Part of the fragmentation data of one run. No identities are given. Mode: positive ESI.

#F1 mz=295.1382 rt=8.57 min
115.053 41
132.004 13
143.047 23
144.083 12
169.141 13
179.006 12
190.057 12
193.101 25
220.091 24
234.185 14
248.199 100
249.209 15
276.196 42
283.093 18

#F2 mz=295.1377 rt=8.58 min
95.081 30
101.949 31
115.052 34
120.997 38
139.005 37
145.084 32
184.105 41
203.084 42
240.034 40
248.199 100
253.044 36
253.138 34
276.197 44
283.090 59

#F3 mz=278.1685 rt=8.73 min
115.053 8
142.039 7
191.085 54
192.093 100
193.097 18
202.077 20
203.086 30
204.095 9
205.101 16
219.080 5
220.088 97
221.091 11
235.110 8
278.171 4

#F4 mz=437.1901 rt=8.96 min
119.086 2
120.091 2
134.977 1
143.116 2
147.114 1
157.042 2
175.035 2
185.069 1
213.160 1
266.243 1
275.168 1
303.118 10
403.843 1
437.193 100

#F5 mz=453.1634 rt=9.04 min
130.050 7
134.976 9
141.020 8
170.987 9
173.015 9
173.995 10
174.099 12
175.033 8
177.912 8
183.982 10
225.152 8
248.115 9
334.975 8
453.165 100

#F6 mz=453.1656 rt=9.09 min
116.069 13
118.088 18
126.090 10
177.048 12
238.008 14
279.079 11
336.083 18
346.087 10
407.130 23
408.139 11
409.143 10
411.210 13
434.210 23
453.167 100

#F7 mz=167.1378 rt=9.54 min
95.047 17
95.084 100
97.065 32
103.053 27
105.068 28
107.084 81
108.016 14
109.101 23
111.081 46
112.083 20
121.100 47
123.115 33
149.132 14
150.135 15

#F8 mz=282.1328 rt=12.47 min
191.086 15
192.093 25
203.084 9
207.091 27
208.099 11
214.100 23
215.107 34
220.089 26
222.115 78
223.121 21
229.122 31
231.121 20
243.121 16
252.126 100

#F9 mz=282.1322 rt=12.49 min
192.093 13
200.085 9
207.091 25
208.098 12
214.100 22
215.108 28
220.088 15
221.107 8
222.115 62
223.121 15
229.123 24
231.121 15
243.119 10
252.126 100

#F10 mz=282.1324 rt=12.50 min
192.093 14
200.084 7
206.084 7
207.092 21
208.101 7
214.100 16
215.107 28
220.090 10
222.115 56
223.120 15
229.123 16
231.121 20
243.120 11
252.126 100

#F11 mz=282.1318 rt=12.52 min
191.085 11
192.094 15
200.085 13
207.092 25
208.099 15
214.099 26
215.108 27
220.089 18
222.115 63
223.120 12
229.122 29
231.120 24
243.121 17
252.126 100

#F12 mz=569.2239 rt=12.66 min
158.003 2
158.964 3
175.035 7
177.041 2
184.889 2
193.151 2
226.949 3
308.815 2
313.200 2
357.151 2
400.681 2
437.497 2
500.916 2
569.229 100

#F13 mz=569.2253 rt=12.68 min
95.082 2
117.092 1
137.057 2
146.047 1
158.965 2
173.021 1
175.033 3
188.075 1
226.948 1
340.028 2
371.222 1
520.240 1
551.363 1
569.230 100

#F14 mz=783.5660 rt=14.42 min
301.141 4
393.297 100
394.301 21
395.304 2
413.266 52
414.270 13

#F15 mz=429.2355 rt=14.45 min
147.063 8
158.965 99
159.965 10
177.048 7
184.889 8
226.952 100
242.852 10
282.029 8
393.299 18
414.193 7
425.323 8
426.319 12
427.253 9
427.327 12

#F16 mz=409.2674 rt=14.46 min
95.084 4
135.004 10
171.007 22
175.033 16
189.017 37
190.018 6
255.124 3
301.140 100
301.171 11
301.240 3
302.145 7
405.332 3
406.242 4
406.340 5

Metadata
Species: Photorhabdus or Xenorhabdus
Instrument: impact
Study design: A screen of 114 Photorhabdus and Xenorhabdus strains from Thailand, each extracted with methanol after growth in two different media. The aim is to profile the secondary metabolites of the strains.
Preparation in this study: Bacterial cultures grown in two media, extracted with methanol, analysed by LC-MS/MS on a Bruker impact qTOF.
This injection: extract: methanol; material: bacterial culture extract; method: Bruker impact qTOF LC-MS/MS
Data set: PhotoXeno Thai screen
Accession: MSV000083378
